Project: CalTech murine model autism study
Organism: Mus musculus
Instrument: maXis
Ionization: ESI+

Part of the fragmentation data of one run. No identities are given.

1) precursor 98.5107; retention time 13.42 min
# MZ,Intensity
77.9968,26
79.0136,3
81.9565,3
86.0053,10
87.0030,100
88.0033,18
89.0007,8
90.0039,4
90.9435,4
90.9871,3
92.9437,2
96.0076,29
97.0079,23

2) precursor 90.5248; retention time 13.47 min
# MZ,Intensity
77.9979,22
79.0164,6
79.9960,2
82.9964,5
87.0025,100
88.0049,7

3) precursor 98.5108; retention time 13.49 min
# MZ,Intensity
77.9971,18
78.9996,3
82.9955,7
84.0041,2
87.0029,100
88.0038,19
89.0009,13
90.9457,6
95.0038,4
96.0092,44
97.0095,12

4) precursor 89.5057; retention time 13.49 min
# MZ,Intensity
77.9977,15
82.9959,4
86.0048,3
87.0028,100
88.0041,3

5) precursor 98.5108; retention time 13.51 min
# MZ,Intensity
77.0005,4
77.9980,34
82.9867,4
86.0031,3
87.0030,100
88.0044,9
88.9532,2
90.0062,8
90.9472,7
95.0320,2
96.0079,53
97.0089,15

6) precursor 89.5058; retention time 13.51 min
# MZ,Intensity
76.9994,3
77.9972,27
82.9952,7
86.0048,8
87.0031,100
88.0036,4

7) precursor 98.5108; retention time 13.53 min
# MZ,Intensity
77.9982,28
79.9963,2
82.9722,2
82.9956,6
87.0033,100
87.9883,3
88.0032,9
88.0909,3
90.0051,4
91.0019,3
96.0084,44
97.0096,10

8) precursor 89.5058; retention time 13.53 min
# MZ,Intensity
77.9977,22
82.9957,4
86.0050,8
87.0031,100
88.0051,2

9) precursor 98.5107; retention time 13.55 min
# MZ,Intensity
77.9971,44
78.9978,3
82.9961,6
86.0054,6
87.0025,100
88.0015,8
88.0223,2
90.9481,5
92.0009,2
94.0127,2
96.0081,43
96.9830,2
97.0007,6

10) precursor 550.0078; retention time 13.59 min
# MZ,Intensity
113.9622,4
115.9592,18
133.9694,10
236.9619,3
248.9075,2
321.9277,6
453.9533,4
470.9873,3
480.8137,2
517.9860,3
518.5585,3
523.9540,3
525.9944,4
526.9924,100
527.4935,16
527.9760,2
537.0021,3
537.4984,3
538.5038,6
539.0025,5
540.5099,4
545.9624,3

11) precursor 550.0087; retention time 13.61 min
# MZ,Intensity
95.0090,2
115.9579,13
133.9680,7
451.9517,3
470.9811,3
476.8143,3
517.9916,5
526.0020,4
526.9922,100
527.4935,20
527.9916,10
538.5002,8
545.9655,3

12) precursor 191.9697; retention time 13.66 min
# MZ,Intensity
116.9618,14
131.0270,14
131.9450,14
132.9527,42
132.9782,18
133.9219,14
149.9386,34
149.9597,21
150.9334,100
152.9241,14
155.9743,49
158.9598,16
164.9843,41
166.9823,16
167.9627,24
168.9453,40
168.9689,14
169.9555,26
173.9825,31
174.9879,21
178.9890,19
191.9684,22

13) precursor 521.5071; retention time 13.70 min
# MZ,Intensity
301.8016,8
358.8681,9
395.4789,14
403.7801,8
404.2882,9
411.9362,9
414.7379,9
416.3344,9
452.2675,11
453.2688,10
456.7507,13
463.8723,13
472.7487,11
474.4444,9
475.6775,10
481.4911,9
489.4908,11
498.4960,100
502.2016,9
507.4952,40
508.0109,13
510.5088,8

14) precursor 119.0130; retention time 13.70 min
# MZ,Intensity
76.9316,45
83.0830,10
85.0045,30
87.0040,43
94.9423,15
97.0162,10
99.9939,26
107.0179,31
108.0160,100
108.9099,13
111.9643,17
112.9731,19
113.9632,56
117.0176,19

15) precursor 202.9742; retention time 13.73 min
# MZ,Intensity
113.9594,15
115.9789,15
116.9714,48
119.9437,15
129.9587,15
131.9613,24
132.9706,27
142.9628,16
146.9636,19
158.9809,25
159.9428,24
159.9698,40
160.9635,100
161.9667,62
175.9782,17
177.9491,22
177.9783,33
178.9675,69
179.9824,17
188.1334,20
188.9619,15
196.9718,15

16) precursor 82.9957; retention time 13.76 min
# MZ,Intensity
78.0001,100
79.0172,41
80.0158,23
82.9958,50

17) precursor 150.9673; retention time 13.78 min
# MZ,Intensity
86.9916,9
102.9333,9
106.0278,10
107.9297,11
108.9602,16
110.9720,17
113.9601,32
120.9350,12
126.9696,28
127.0321,12
127.9400,13
127.9728,12
128.9683,15
131.0327,15
131.9722,6
136.9644,10
140.9487,100
141.9498,23
142.0446,16
142.9442,19
142.9675,16
144.9539,11

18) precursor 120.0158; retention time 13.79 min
# MZ,Intensity
77.9965,5
90.9017,5
96.0084,12
97.0125,6
97.9545,6
97.9661,4
98.9892,6
99.0084,17
106.0231,5
107.9422,4
108.0139,100
109.0147,6
111.9675,21
112.9779,30
113.9426,4
113.9599,20
113.9811,4
114.9654,6
115.9308,4
115.9460,7
116.9720,4
118.0105,4

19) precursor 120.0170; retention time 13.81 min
# MZ,Intensity
86.9787,7
87.0036,7
88.9426,8
90.9470,6
95.9989,9
98.9440,7
103.9373,6
107.9499,8
108.0140,100
108.9035,6
109.0162,17
111.9659,12
112.9581,6
112.9781,20
113.9770,5

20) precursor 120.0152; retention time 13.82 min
# MZ,Intensity
78.9281,12
85.0036,10
87.0024,16
89.9617,14
91.9613,13
96.0063,14
97.0146,14
97.9514,30
99.0060,30
108.0118,100
109.0089,11
109.0255,6
110.0093,18
111.9631,32
112.9785,34
113.9435,12
113.9628,33
117.0153,13
118.0107,7

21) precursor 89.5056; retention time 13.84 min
# MZ,Intensity
76.9997,2
77.9980,28
82.9949,6
86.0056,8
87.0029,100

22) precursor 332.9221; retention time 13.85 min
# MZ,Intensity
172.8600,16
190.8768,32
202.8688,16
204.8844,25
214.8842,23
222.9021,27
239.8879,19
245.8860,16
246.8887,19
250.8507,21
254.8884,24
263.8997,21
265.9055,25
267.8965,26
281.9048,34
286.8711,19
287.8871,16
291.8940,25
304.9272,19
307.9191,18
308.9035,33
309.9002,100

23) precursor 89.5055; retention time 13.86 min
# MZ,Intensity
77.9976,24
82.9959,4
86.0054,7
87.0029,100

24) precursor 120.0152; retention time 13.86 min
# MZ,Intensity
76.9957,8
86.9997,5
88.0020,9
88.0238,13
90.9349,5
96.9945,8
97.9444,9
99.0088,31
100.0101,13
103.0162,11
108.0135,100
109.0043,10
111.9672,30
111.9852,7
112.9751,6
113.9619,58
114.9631,11
114.9796,7
115.9605,6
118.0083,11
120.0168,10

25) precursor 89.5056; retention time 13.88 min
# MZ,Intensity
77.9978,28
82.9950,5
86.0053,7
87.0030,100

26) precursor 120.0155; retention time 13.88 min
# MZ,Intensity
77.9986,7
84.0148,8
87.9677,8
88.0024,8
88.9510,5
90.9456,6
95.9343,6
96.0006,7
97.0136,6
97.9499,7
98.9475,7
106.0138,9
108.0137,100
110.0058,8
111.9667,37
112.9275,9
112.9772,21
113.9633,30
117.0135,15
118.0208,6

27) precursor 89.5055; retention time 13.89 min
# MZ,Intensity
77.0004,2
77.9978,23
82.9946,5
86.0051,7
87.0028,100

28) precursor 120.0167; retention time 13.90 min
# MZ,Intensity
84.9573,5
87.0028,6
88.0033,6
88.9510,5
91.0514,5
97.9515,10
98.9741,6
99.0108,9
99.9555,5
105.0163,8
108.0134,100
111.9666,16
112.9772,18
113.9634,22
114.9736,7
115.9580,4
117.0117,5

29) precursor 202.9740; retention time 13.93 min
# MZ,Intensity
75.9454,12
98.9714,17
116.9737,31
117.9800,20
121.9663,15
127.9798,12
134.9836,29
136.9613,13
156.9775,12
159.9662,42
160.9648,100
161.9711,43
162.9846,21
171.9220,13
171.9964,15
175.9740,23
177.9764,21
178.9740,89
179.9763,42
180.9553,13
189.9709,12
199.0015,13

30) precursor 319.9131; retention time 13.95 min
# MZ,Intensity
127.8647,13
178.8649,16
183.8783,13
204.8694,13
206.8940,13
219.8763,29
220.8624,13
237.8842,24
242.9264,13
249.8764,23
256.8378,20
259.8720,18
267.8911,80
273.8546,13
277.0012,17
277.1530,15
277.8828,17
290.9070,16
293.8941,19
294.9606,19
295.8907,100
297.8675,17
